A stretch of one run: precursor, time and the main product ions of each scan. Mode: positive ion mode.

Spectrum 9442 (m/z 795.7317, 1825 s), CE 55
peaks = {701.7816: 100, 688.8358: 88, 531.0662: 90, 464.7159: 89, 429.6697: 90, 219.1638: 74, 178.8578: 83, 104.8501: 69, 98.0659: 72}

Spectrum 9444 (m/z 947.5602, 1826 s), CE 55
peaks = {378.6848: 92, 167.6256: 100, 114.9643: 96, 102.1694: 89, 97.8462: 79, 94.8076: 94, 92.6651: 86, 86.7975: 88, 70.4981: 85, 66.6808: 71}

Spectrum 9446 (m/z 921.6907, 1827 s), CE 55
peaks = {666.8152: 100, 240.9970: 95, 214.1484: 99, 138.8398: 95}

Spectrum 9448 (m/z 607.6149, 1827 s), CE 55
peaks = {440.7853: 100, 298.1563: 89, 252.2309: 96, 79.9709: 73, 77.0036: 80}

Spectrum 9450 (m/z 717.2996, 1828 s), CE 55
peaks = {388.1327: 86, 383.0461: 100, 154.9484: 82, 53.9432: 95}

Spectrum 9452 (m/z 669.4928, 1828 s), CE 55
peaks = {640.9564: 97, 386.0824: 93, 155.0874: 93, 79.0129: 100}

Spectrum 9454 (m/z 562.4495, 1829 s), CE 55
peaks = {447.5895: 100, 99.5706: 77, 83.7419: 83, 83.3067: 89, 72.0311: 84, 55.0280: 77, 54.5517: 65, 52.7056: 77}

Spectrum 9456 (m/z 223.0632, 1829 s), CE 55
peaks = {133.0588: 100, 120.6080: 75, 77.4484: 73}

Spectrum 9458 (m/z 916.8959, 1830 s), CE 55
peaks = {741.6371: 100, 213.9059: 81, 131.5281: 78, 118.5684: 94, 82.8609: 80, 67.2683: 74, 66.5104: 78}

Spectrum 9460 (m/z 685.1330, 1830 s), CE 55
peaks = {597.7143: 85, 559.4490: 92, 517.6652: 98, 511.8260: 91, 269.0945: 91, 223.2455: 94, 153.0970: 100, 66.9906: 81}

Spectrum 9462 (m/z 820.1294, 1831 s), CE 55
peaks = {652.8306: 99, 480.5332: 97, 306.7526: 85, 294.0444: 95, 246.7678: 99, 152.0443: 91, 103.8998: 100, 76.0710: 82, 69.8845: 99}

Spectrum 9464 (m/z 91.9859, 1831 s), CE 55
peaks = {87.0474: 87, 87.0419: 92, 84.0967: 89, 78.8700: 89, 72.0269: 100, 64.9033: 78, 62.9308: 78, 62.0144: 81, 61.9589: 89, 54.0182: 84}

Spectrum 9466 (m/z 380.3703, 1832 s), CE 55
peaks = {264.8049: 100, 212.3792: 98, 203.4008: 81, 178.9891: 83, 88.8365: 93, 88.4352: 92, 58.5615: 79, 53.2989: 67, 50.9623: 72}

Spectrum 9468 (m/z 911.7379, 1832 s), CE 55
peaks = {201.8790: 95, 198.9181: 100, 157.8533: 84, 125.8829: 85, 97.9712: 85, 90.0087: 84}

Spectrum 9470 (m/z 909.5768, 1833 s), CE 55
peaks = {865.0963: 100, 680.8301: 93, 364.3547: 86, 245.4875: 83, 160.2856: 79, 108.3759: 76, 94.3580: 78, 67.6904: 71, 64.6072: 73}

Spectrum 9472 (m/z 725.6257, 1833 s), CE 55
peaks = {672.1859: 88, 540.5413: 100, 378.9622: 94, 321.9237: 83, 188.2288: 87, 172.8234: 88, 140.0145: 82, 99.0169: 85, 60.9233: 78}

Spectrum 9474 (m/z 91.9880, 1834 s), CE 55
peaks = {88.9659: 100, 87.9307: 82, 73.5469: 83, 59.1045: 70, 57.1764: 68, 51.2287: 55}

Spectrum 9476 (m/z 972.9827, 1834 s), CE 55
peaks = {765.1757: 99, 611.7083: 100, 297.0408: 78, 253.4702: 95, 251.5089: 89, 85.5454: 85, 73.6284: 81, 68.2002: 94}

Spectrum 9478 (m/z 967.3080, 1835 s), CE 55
peaks = {523.7283: 90, 253.2517: 92, 194.8298: 85, 190.8255: 100, 145.1801: 88, 109.9427: 90}

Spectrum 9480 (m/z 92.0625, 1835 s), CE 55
peaks = {83.5684: 89, 71.3719: 100, 58.6831: 93}

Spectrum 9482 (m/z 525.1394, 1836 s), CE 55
peaks = {432.2772: 88, 396.0516: 100, 368.6695: 93, 67.9575: 77, 52.9562: 75}

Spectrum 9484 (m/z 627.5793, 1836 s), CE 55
peaks = {338.4926: 100, 102.4525: 89, 93.1408: 85, 91.2351: 92, 86.3564: 90, 83.3140: 73, 71.0432: 84, 67.6399: 87, 66.3471: 82, 60.2085: 75}

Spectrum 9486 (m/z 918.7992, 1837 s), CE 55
peaks = {583.7592: 93, 220.5168: 100, 103.7280: 83, 98.4860: 94, 82.0961: 86, 77.1893: 87, 70.6649: 79, 64.4766: 76}

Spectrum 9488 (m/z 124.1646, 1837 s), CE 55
peaks = {78.8655: 90, 72.9436: 86, 56.6036: 100, 53.9261: 86}

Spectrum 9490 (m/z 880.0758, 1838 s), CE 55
peaks = {613.8849: 100, 260.0164: 79, 244.9396: 89, 126.9994: 79, 67.0621: 72}

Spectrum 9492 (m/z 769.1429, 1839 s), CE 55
peaks = {315.6790: 100, 203.7700: 94, 116.0801: 98, 92.8685: 90}

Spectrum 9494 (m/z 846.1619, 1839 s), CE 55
peaks = {459.5367: 90, 239.0832: 100, 193.8994: 83, 147.8275: 93, 107.8435: 83, 87.9515: 81}

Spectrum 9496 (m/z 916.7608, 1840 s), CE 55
peaks = {767.8572: 94, 658.5623: 90, 645.6102: 89, 349.1706: 100, 322.3017: 84, 309.6792: 94, 299.3624: 86}

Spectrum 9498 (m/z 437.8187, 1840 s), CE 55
peaks = {416.1865: 100, 221.0026: 87, 198.8294: 91, 187.2167: 87, 143.8212: 100, 108.9846: 83, 65.0383: 73}

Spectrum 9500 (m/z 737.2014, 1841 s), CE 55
peaks = {500.1254: 94, 178.7827: 84, 172.4841: 100, 154.3009: 84, 122.5778: 84, 82.8486: 82, 67.5743: 74, 57.9900: 83, 57.5313: 77}

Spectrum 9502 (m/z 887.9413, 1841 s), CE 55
peaks = {618.4600: 100, 488.6476: 88, 234.5092: 82, 230.7094: 72, 127.7785: 81, 89.4838: 70, 87.9845: 74, 85.4557: 66, 84.9559: 71}

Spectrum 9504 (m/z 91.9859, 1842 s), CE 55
peaks = {79.8044: 96, 79.1057: 100, 73.0590: 81, 71.8806: 87, 60.1243: 84, 51.1197: 81}

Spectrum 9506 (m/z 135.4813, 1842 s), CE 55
peaks = {113.6432: 91, 71.8136: 100, 69.1794: 82}

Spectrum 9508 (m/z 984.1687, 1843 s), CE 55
peaks = {712.2732: 100, 519.6793: 78, 337.1951: 70, 105.0081: 80, 79.9346: 75, 75.0251: 85}

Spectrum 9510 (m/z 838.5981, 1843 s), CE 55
peaks = {661.3347: 94, 652.2299: 94, 474.5381: 86, 168.8437: 73, 159.9604: 72, 121.0984: 100, 106.8959: 75}

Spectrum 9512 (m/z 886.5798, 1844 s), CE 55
peaks = {865.1367: 100, 806.8212: 97, 732.1431: 89, 460.1516: 92, 288.1468: 99, 119.9345: 80}

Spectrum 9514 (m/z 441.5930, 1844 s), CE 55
peaks = {107.6135: 100, 95.2221: 91, 72.1448: 96, 50.2793: 84}

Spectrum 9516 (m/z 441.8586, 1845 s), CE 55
peaks = {366.8865: 100, 181.9439: 78, 176.6031: 83, 97.8197: 82, 92.2504: 92, 90.4186: 89, 53.4522: 71}

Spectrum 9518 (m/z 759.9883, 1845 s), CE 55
peaks = {403.4770: 89, 397.7415: 100, 376.0091: 89, 171.2139: 85}

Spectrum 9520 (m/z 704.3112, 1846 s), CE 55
peaks = {647.7352: 88, 589.7812: 100, 176.8352: 99, 139.9213: 82, 101.8648: 95, 78.9919: 72, 60.0814: 91}

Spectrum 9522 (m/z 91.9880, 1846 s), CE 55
peaks = {61.5470: 100, 52.7694: 78}

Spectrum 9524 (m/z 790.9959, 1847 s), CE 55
peaks = {521.0628: 94, 209.9500: 100, 207.8507: 91, 118.5994: 71, 97.1428: 85, 66.2540: 78, 60.4516: 65}

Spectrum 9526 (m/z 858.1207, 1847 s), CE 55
peaks = {460.8463: 87, 420.7391: 89, 374.9264: 100, 371.2265: 83, 222.2220: 96, 186.9062: 81, 165.0772: 79, 117.0373: 95, 106.9806: 84, 68.8945: 88}

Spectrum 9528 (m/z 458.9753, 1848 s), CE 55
peaks = {210.7096: 87, 208.6477: 91, 174.7042: 100, 157.2905: 76, 122.8160: 86, 106.3489: 83, 70.7360: 75, 65.2188: 84, 62.4204: 78, 53.3037: 70}

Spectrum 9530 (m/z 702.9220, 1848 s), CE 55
peaks = {564.7449: 100, 471.4020: 89, 232.8797: 83, 226.2007: 84, 225.0343: 82, 151.9870: 93, 132.8976: 83, 105.9842: 100, 58.9423: 82}

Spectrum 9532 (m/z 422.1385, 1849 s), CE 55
peaks = {409.7961: 100, 357.0458: 89, 352.1571: 93, 272.1712: 97, 246.8874: 99, 52.9813: 76}

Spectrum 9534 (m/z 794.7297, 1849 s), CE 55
peaks = {645.9110: 94, 496.9112: 100, 394.4679: 97, 391.1027: 95, 279.2833: 86, 241.9342: 84, 236.8768: 94, 112.0945: 85}

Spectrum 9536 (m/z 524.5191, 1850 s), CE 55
peaks = {380.4265: 100, 289.2016: 90, 252.9155: 96, 157.8796: 85, 115.0408: 81, 50.9640: 73}

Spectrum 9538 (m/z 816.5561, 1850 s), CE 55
peaks = {588.1871: 100, 524.0114: 83, 324.1383: 87, 238.8366: 80, 97.9260: 64, 78.0147: 72}

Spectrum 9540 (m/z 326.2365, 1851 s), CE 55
peaks = {304.9459: 100, 140.0198: 94, 85.1321: 78, 83.6670: 83, 80.7121: 83, 59.3376: 75, 56.8502: 81, 55.6187: 77}

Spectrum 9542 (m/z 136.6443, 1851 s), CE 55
peaks = {107.4462: 91, 102.8252: 100, 96.9908: 91, 71.1680: 93, 53.9127: 71}

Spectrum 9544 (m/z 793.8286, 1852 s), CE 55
peaks = {619.6136: 100, 153.6577: 76, 115.6623: 99, 112.7113: 79, 96.0650: 75, 73.1413: 64, 62.1029: 64, 58.8204: 83}

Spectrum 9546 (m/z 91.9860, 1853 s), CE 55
peaks = {75.9721: 97, 60.4033: 100}

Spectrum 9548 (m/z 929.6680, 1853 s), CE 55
peaks = {807.8710: 100, 544.6238: 67, 534.7103: 67, 411.0560: 68, 314.8856: 68, 306.1870: 71, 272.8746: 69, 94.8626: 62}

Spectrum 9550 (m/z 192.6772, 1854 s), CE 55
peaks = {164.5931: 92, 122.2746: 96, 98.3326: 96, 63.4276: 100}

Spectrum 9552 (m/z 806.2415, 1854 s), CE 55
peaks = {768.3809: 100, 638.7253: 84, 589.1171: 97, 434.1478: 95, 334.9763: 82, 259.8534: 77, 126.0466: 69}

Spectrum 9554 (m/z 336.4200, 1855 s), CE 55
peaks = {158.8200: 100, 141.5872: 100, 136.8153: 88, 124.7179: 83, 54.3253: 73, 51.6264: 66}

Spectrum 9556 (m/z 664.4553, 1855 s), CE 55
peaks = {411.2127: 81, 363.0453: 100, 335.5012: 92, 239.9100: 92, 165.2627: 85, 145.3672: 86, 81.8452: 81, 80.5899: 70, 70.8644: 87, 60.8235: 78}

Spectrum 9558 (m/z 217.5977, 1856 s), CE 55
peaks = {152.4864: 89, 126.8831: 87, 94.6309: 87, 83.4036: 100, 82.5263: 86, 70.0524: 82, 65.2093: 84, 63.2457: 86, 62.2867: 84, 56.8104: 79}

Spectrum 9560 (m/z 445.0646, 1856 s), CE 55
peaks = {172.9803: 86, 137.8608: 100, 57.9236: 72, 56.7480: 87}

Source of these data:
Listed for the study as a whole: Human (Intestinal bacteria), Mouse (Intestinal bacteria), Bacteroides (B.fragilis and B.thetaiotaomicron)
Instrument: Thermo Q-Exactive HF
Time: 24 h
Method: Fmoc-derivatization-LC-HRMS
Material: microbial cells
Treatment: 13C-labelled inulin tracer
Run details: sample source: Human feces
Dataset: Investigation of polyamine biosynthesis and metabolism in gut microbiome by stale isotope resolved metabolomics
